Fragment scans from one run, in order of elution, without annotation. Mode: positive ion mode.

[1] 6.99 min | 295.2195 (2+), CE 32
+++ [over 40%]	84.081	112.112	120.081	286.705	295.222
++ [10 to 40%]	58.065	129.139	180.102	190.872	203.225	208.883	218.869	225.886	235.107	236.877	248.907	249.175	250.892	259.142	281.911	287.209	461.307

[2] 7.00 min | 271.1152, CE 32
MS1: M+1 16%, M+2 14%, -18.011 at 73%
+++ [over 40%]	197.079	200.918	256.907	271.114
++ [10 to 40%]	84.960	129.139	137.059	201.914	218.889	228.915	257.906

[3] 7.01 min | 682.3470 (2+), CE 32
+++ [over 40%]	129.102	136.076	147.077	226.082	226.121	227.066	243.143	244.093	355.124	356.111	373.135	389.211	468.209	469.195	486.221	503.254	666.321	673.342	673.840	765.391	878.475
++ [10 to 40%]	682.345

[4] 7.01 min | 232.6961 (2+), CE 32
+++ [over 40%]	72.081	201.181	215.178	224.183	393.312
++ [10 to 40%]	84.081	85.029	112.112	144.128	158.125	173.049	183.912	201.047	201.681	206.172	214.672	215.680	219.023	223.678	224.685	394.315
+ [up to 10%]	376.282

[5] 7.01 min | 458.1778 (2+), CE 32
+++ [over 40%]	201.124
++ [10 to 40%]	86.096	110.072	156.102	253.093	687.239
+ [up to 10%]	69.070	88.039	141.102	159.092	164.081	183.113	188.071	202.126	229.119	271.104	340.129	350.108	368.121	483.147	572.210	688.246

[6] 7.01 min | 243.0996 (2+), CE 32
+++ [over 40%]	86.097	197.129
++ [10 to 40%]	60.045	100.113	151.124	163.592	172.596	179.586	183.912	184.913	185.587	194.591	196.921	220.885	224.919	228.928	228.936	229.004	234.095	340.156
+ [up to 10%]	141.067	162.900

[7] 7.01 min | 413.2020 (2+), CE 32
+++ [over 40%]	74.060	84.044	133.061	203.102	231.100	301.140	595.305
++ [10 to 40%]	72.081	86.097	102.056	140.071	155.042	168.065	171.004	185.093	189.016	254.109	354.658	377.256	578.290	596.309	724.336

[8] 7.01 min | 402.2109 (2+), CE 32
+++ [over 40%]	72.081	133.061
++ [10 to 40%]	87.055	203.102	231.099	232.128	360.141
+ [up to 10%]	56.637	74.024	134.061	213.088	215.100	259.096	554.290	572.317

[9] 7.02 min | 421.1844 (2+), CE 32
+++ [over 40%]	421.182
++ [10 to 40%]	60.715	144.636	162.297	201.557	354.665	412.672	414.548	738.964

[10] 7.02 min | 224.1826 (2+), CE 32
+++ [over 40%]	215.178	226.044
++ [10 to 40%]	144.128	201.180	215.680	224.183	227.041	228.022
+ [up to 10%]	84.081	98.096	109.088	112.112	123.105	149.961	158.125	167.131	192.175	201.682	206.173	208.032	210.014	214.672

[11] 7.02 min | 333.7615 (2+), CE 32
+++ [over 40%]	333.760
++ [10 to 40%]	58.065	84.081	112.112	278.708	287.717	325.248	325.749	538.385
+ [up to 10%]	75.092	129.138	255.705	279.213	288.216	296.717	297.224	315.195	336.939	361.832	465.308	539.380	609.443

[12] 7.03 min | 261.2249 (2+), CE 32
+++ [over 40%]	112.112	202.667	252.712	261.226
++ [10 to 40%]	58.065	83.085	84.081	98.096	129.138	174.972	202.162	211.182	219.013	252.205	253.212	293.220	393.311
+ [up to 10%]	55.055	174.137	203.170	215.178	221.154

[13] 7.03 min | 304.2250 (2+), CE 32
+++ [over 40%]	304.226
++ [10 to 40%]	58.066	84.080	98.096	112.112	218.867	220.884	295.714	296.217
+ [up to 10%]	85.028	98.690	219.871	258.181	264.711	286.706	295.223	431.315	479.316	480.335

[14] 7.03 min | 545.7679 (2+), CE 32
+++ [over 40%]	120.081	398.707	614.265
++ [10 to 40%]	249.124	267.134	356.163	390.194	399.208	404.192	412.707	500.222	597.242	796.409	824.402	825.403
+ [up to 10%]	87.055	347.649	472.238	486.238	536.763	586.273	615.268

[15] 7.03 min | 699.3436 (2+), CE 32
+++ [over 40%]	217.082	245.077	358.161
++ [10 to 40%]	110.072	136.076	181.062	471.246	570.313	810.366	828.381	909.445
+ [up to 10%]	126.056	129.102	147.077	199.072	199.180	227.176	274.092	330.169	774.335	873.411	927.436

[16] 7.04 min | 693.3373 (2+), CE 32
+++ [over 40%]	110.072	684.341	684.831	1363.409	1364.409
++ [10 to 40%]	101.071	102.055	120.081	126.055	129.103	181.061	201.122	244.092	274.094	685.318	688.310	787.363	837.781	900.436	1345.388	1346.366	1365.391

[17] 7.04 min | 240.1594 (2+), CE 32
+++ [over 40%]	81.070	84.081	99.080	181.916	226.048	229.003	363.228
++ [10 to 40%]	86.096	131.944	179.043	199.145	208.851	222.150	225.947	227.021	234.149	242.039	261.733	309.952

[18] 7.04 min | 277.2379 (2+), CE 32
+++ [over 40%]	58.065	112.112	133.017	191.059	231.091	249.101	268.722	277.234
++ [10 to 40%]	72.937	83.085	84.081	98.096	115.006	202.666	203.169	208.883	218.871	220.882	235.168	252.712	259.196	268.203

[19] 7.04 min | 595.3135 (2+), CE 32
+++ [over 40%]	223.108
++ [10 to 40%]	84.045	86.096	129.102	136.076	178.086	185.165	224.111	251.103	633.661	894.463	894.962
+ [up to 10%]	84.081	87.055	101.071	102.055	131.118	231.097	242.149	350.171	633.992	677.359

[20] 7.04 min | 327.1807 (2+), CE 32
+++ [over 40%]	304.177	327.183
++ [10 to 40%]	98.984	110.071	272.169	281.176	295.172	304.680
+ [up to 10%]	84.080	103.054	105.915	117.823	143.036	313.209

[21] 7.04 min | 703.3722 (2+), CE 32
+++ [over 40%]	110.072	126.054	132.103	138.054	186.076	201.124	802.075
++ [10 to 40%]	101.071	129.102	144.066	204.087	343.163	414.206	734.708	802.415	802.755	816.113	816.445	856.114	856.424	1101.058	1101.568

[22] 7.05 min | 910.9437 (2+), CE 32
+++ [over 40%]	126.055	129.102	138.055	186.076	326.171	691.826	692.314	759.724	760.057	813.738	814.079	902.424	1037.538	1382.650	1383.621
++ [10 to 40%]	144.066	187.144	201.124	204.088	844.904	902.917	1038.046

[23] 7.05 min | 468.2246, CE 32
+++ [over 40%]	51.967	84.044	86.097	93.886	110.071	115.140	312.154	457.724

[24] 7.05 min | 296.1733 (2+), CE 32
+++ [over 40%]	185.096	299.062
++ [10 to 40%]	84.081	112.112	129.139	141.017	186.101	270.147	281.914	283.031
+ [up to 10%]	58.066	98.098	195.876	199.108	203.224	212.091	230.119	281.054	287.212	287.715	341.221	415.311

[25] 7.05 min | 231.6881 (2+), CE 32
+++ [over 40%]	223.175
++ [10 to 40%]	58.066	200.153	214.170	214.672	223.677	231.687	405.311
+ [up to 10%]	72.081	84.081	85.029	110.097	112.112	143.102	148.113	157.119	166.121	183.913	200.657	205.165	209.161	334.239

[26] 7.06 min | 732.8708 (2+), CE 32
+++ [over 40%]	119.082	129.102	136.076	195.077	230.114	243.145	245.077	345.141	358.160	389.211	503.255	666.321	765.389	878.477
++ [10 to 40%]	147.077	226.122	244.092	261.120	474.183	587.267	700.351	732.874

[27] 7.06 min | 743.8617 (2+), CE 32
+++ [over 40%]	743.866
++ [10 to 40%]	119.082
+ [up to 10%]	129.102	130.050	136.076	195.077	230.114	244.092	283.100	345.140	642.353	670.823	688.304	735.353	735.837	787.374	900.461	1013.546	1142.590	1226.615	1257.614	1258.602

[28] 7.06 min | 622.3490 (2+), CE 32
+++ [over 40%]	86.097	101.071	129.102	185.165	213.160	332.193
++ [10 to 40%]	102.055	147.113	226.119	231.097	242.149	259.093	261.156	341.220	360.138	431.263	507.267	507.765	516.273	613.346	903.481	1031.539

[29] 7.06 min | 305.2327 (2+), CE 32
+++ [over 40%]	296.720	305.232
++ [10 to 40%]	58.065	84.081	112.112	287.713	297.222
+ [up to 10%]	72.081	84.044	98.097	129.139	218.868	220.884	259.192	259.688	265.720	274.728	288.214	296.227	463.318	481.329	552.396

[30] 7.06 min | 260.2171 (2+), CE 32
+++ [over 40%]	84.081	112.113	201.660	251.210	251.705
++ [10 to 40%]	58.065	85.028	168.926	183.913	185.929	202.162	203.940	210.173	213.921	213.961	214.168	223.176	227.938	231.971	242.701	252.206	391.288

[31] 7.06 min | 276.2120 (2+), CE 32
+++ [over 40%]	112.112	267.700	276.214
++ [10 to 40%]	58.065	84.081	98.096	129.138	230.071	244.695	245.197	248.079	253.207	258.694	267.207
+ [up to 10%]	72.081	194.654	204.159	208.884	216.165	218.869	253.156	268.202

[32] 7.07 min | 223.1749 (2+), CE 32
+++ [over 40%]	225.043
++ [10 to 40%]	227.022
+ [up to 10%]	207.032	209.012	214.170	225.087	225.121	226.044

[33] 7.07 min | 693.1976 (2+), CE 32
+++ [over 40%]	693.191
++ [10 to 40%]	1363.403
+ [up to 10%]	101.070	110.072	120.080	129.101	136.075	159.048	173.286	173.314	185.165	213.205	229.116	274.088	684.337	684.839	837.794	852.406	1327.322	1345.356	1346.411	1364.394

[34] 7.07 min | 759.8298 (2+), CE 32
+++ [over 40%]	686.306	686.806	737.811	759.832
++ [10 to 40%]	110.071	129.102	130.051	136.076	157.086	185.081	677.792	687.306	708.323	728.803	737.318	738.314	750.815	751.314
+ [up to 10%]	447.170	708.818	729.309	753.336

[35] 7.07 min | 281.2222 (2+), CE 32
+++ [over 40%]	100.076	299.062
++ [10 to 40%]	281.223	283.030	462.365
+ [up to 10%]	84.080	85.447	112.112	136.820	187.113	205.123	221.082	236.875	238.951	248.909	248.966	253.877	265.019	266.925	267.000	272.710	300.060

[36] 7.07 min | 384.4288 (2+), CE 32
+++ [over 40%]	294.958	304.940	368.415	368.913
++ [10 to 40%]	71.945	84.080	131.951	202.872	208.885	218.865	322.953	467.910

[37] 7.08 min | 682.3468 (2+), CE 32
+++ [over 40%]	110.072	129.102	136.076	612.737	664.248
++ [10 to 40%]	129.139	147.076	159.047	177.756	225.135	242.152	469.186	664.753

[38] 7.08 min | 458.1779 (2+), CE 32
+++ [over 40%]	110.071	201.123
++ [10 to 40%]	86.096	202.127	687.239
+ [up to 10%]	130.047	141.104	156.103	205.887	208.123	229.119	253.092	302.789	343.327	350.104	368.118	483.155	686.271

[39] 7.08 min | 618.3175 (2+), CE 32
+++ [over 40%]	217.082	245.077	358.161
++ [10 to 40%]	86.096	129.102	136.076	181.061	226.120	243.145	389.210	471.246	503.253	666.321	765.389
+ [up to 10%]	147.076	199.072	199.180	209.092	227.174	649.295	766.394	878.473

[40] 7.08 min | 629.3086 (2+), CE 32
+++ [over 40%]	629.308
++ [10 to 40%]	217.082	245.077	358.160	787.371	900.456
+ [up to 10%]	102.055	130.050	147.076	181.061	199.071	471.244	507.275	529.276	620.797	621.292	642.344	688.303	788.372	901.458	997.505	1013.539

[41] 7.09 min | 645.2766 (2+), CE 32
+++ [over 40%]	593.765	594.264	645.279
++ [10 to 40%]	129.102	130.050	136.076	147.076	208.109	217.082	245.077	358.162	523.243	563.237	563.736	572.243	572.743	584.760	585.257	594.762	636.273	636.768
+ [up to 10%]	627.759

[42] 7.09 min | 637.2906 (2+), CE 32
+++ [over 40%]	130.050	147.077	637.292
++ [10 to 40%]	110.072	628.782
+ [up to 10%]	101.071	102.055	129.102	202.084	328.654	329.665	385.197	507.236	515.261	515.752	555.748	564.751	573.262	573.754	614.791	628.293	629.281

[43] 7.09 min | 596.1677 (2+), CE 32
+++ [over 40%]	86.097	223.108	596.165
++ [10 to 40%]	84.044	84.081	101.071	102.055	129.103	136.076	178.086	185.165	217.082	224.111	226.119	245.077	251.103	358.161	633.658	633.997	894.479	894.958	1169.357

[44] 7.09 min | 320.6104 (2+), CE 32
+++ [over 40%]	86.096	320.611
++ [10 to 40%]	84.044	290.046	298.598	305.231	311.604	354.061
+ [up to 10%]	64.953	84.081	102.054	112.112	131.087	243.079	299.095	302.758	302.830	308.052	312.112	336.054	477.347	483.101

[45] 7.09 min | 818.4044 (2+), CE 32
+++ [over 40%]	818.393	1197.555
++ [10 to 40%]	326.171	411.258	599.274	599.780	1198.537
+ [up to 10%]	129.102	157.099	169.134	187.143	197.128	216.097	308.156	362.201	393.245	481.239	590.263	675.764	836.349	1180.489	1197.042

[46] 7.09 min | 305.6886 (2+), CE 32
+++ [over 40%]	84.081	112.112	296.721
++ [10 to 40%]	58.065	84.045	259.190	265.720	274.727	287.715	297.222	481.326
+ [up to 10%]	98.097	113.115	129.139	218.868	259.687	288.214	296.230	297.723	419.329	463.316	552.398

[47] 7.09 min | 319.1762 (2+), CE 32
+++ [over 40%]	110.071	156.077	202.873	218.869	220.884	249.099	292.161	304.943	322.952
++ [10 to 40%]	70.901	176.084	289.215

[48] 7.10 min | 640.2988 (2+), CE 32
+++ [over 40%]	640.299
++ [10 to 40%]	630.297
+ [up to 10%]	110.071	129.066	129.102	245.075	510.230	518.258	518.751	576.271	576.775	582.785	583.278	617.786	621.288	621.789	622.290	630.799	631.785	632.288	838.452	1257.616

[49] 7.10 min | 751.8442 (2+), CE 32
+++ [over 40%]	110.072	129.103	136.077	159.049
++ [10 to 40%]	177.059	185.167	439.031	742.823	743.332	743.854

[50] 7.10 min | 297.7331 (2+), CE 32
+++ [over 40%]	281.052	283.030	300.062
++ [10 to 40%]	73.047	265.019	266.991	282.052	284.030	289.222	297.732
+ [up to 10%]	58.065	84.081	91.058	112.112	137.060	225.045	251.685	260.691	266.019	285.049	288.722	466.326

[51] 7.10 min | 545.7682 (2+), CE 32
+++ [over 40%]	86.097	136.077	217.082	245.077	358.159	399.125
++ [10 to 40%]	84.044	84.081	102.056	110.071	112.113	120.081	129.103	181.060	199.073	199.180	226.120	243.143	400.131	471.242	520.250	619.317

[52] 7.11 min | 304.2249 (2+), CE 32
+++ [over 40%]	58.065	84.081	112.112	158.159	218.866	304.225
++ [10 to 40%]	98.097	129.139	149.647	202.874	220.883	264.203	265.719	275.130	295.712	296.223	296.720	401.071

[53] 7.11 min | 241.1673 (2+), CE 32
+++ [over 40%]	183.912	227.027	229.001
++ [10 to 40%]	84.081	188.118	201.923	210.989	211.031	223.159	227.939	243.021
+ [up to 10%]	55.055	81.070	175.030	196.922	205.124	209.081	223.661	226.960	226.977	229.919	259.051

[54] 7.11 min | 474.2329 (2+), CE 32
+++ [over 40%]	84.045	87.055	88.039	143.082	159.092	171.076	188.071	188.104	205.097	216.098	442.718	465.228	465.724	603.324	732.369
++ [10 to 40%]	70.065	74.060	86.096	102.055	129.066	213.087	733.374

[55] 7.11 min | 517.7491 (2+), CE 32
+++ [over 40%]	115.050	157.061	188.071	202.082	205.097	508.744	509.239	603.325	732.365	833.418
++ [10 to 40%]	84.045	86.096	159.092	167.046	185.056	269.125	408.203	465.720	474.282	500.236	604.326	834.419

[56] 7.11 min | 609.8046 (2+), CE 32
+++ [over 40%]	86.096	217.082	245.077	358.161
++ [10 to 40%]	129.102	136.076	181.061	199.180	226.120	471.245	649.295	748.363	861.456
+ [up to 10%]	101.071	102.055	185.165	199.072	209.093	227.173	243.146	372.190	486.226

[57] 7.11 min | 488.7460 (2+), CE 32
+++ [over 40%]	70.065	120.081	500.224
++ [10 to 40%]	86.096	120.065	129.103	136.076	267.133	341.685	386.178	682.350	710.356	711.354
+ [up to 10%]	72.081	102.055	226.120	249.124	299.139	342.182	415.216	472.225	479.748

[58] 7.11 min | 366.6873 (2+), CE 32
+++ [over 40%]	159.092	188.071	397.183
++ [10 to 40%]	70.065	84.044	86.097	102.055	112.087	115.087	130.065	146.060	205.097	334.680	369.188	482.273	510.268
+ [up to 10%]	132.081	170.060	187.087	189.074	335.182	398.185

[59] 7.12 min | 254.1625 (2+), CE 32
+++ [over 40%]	81.070	99.081	114.103	288.196
++ [10 to 40%]	72.081	97.076	240.939	347.243
+ [up to 10%]	70.065	104.276	129.644	161.123	245.158	364.783

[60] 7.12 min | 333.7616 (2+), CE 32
+++ [over 40%]	333.760
++ [10 to 40%]	58.066	84.081	112.112	278.710	287.714	324.739	325.249	325.750	538.385
+ [up to 10%]	75.092	136.077	159.093	279.207	287.200	288.216	296.209	296.716	464.293	537.363	539.384	592.441

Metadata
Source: Homo sapiens
Mass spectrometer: Thermo Q Exactive HF-X Orbitrap
Sample: clinical group: low semen quality; material: seminal plasma; birth outcome: Not-live birth; chromatography: Reversed phase; Acquity UPLC HSS T3 C18 (100 x 2.1mm, 1.8um); seminal quality: LSQ
Title: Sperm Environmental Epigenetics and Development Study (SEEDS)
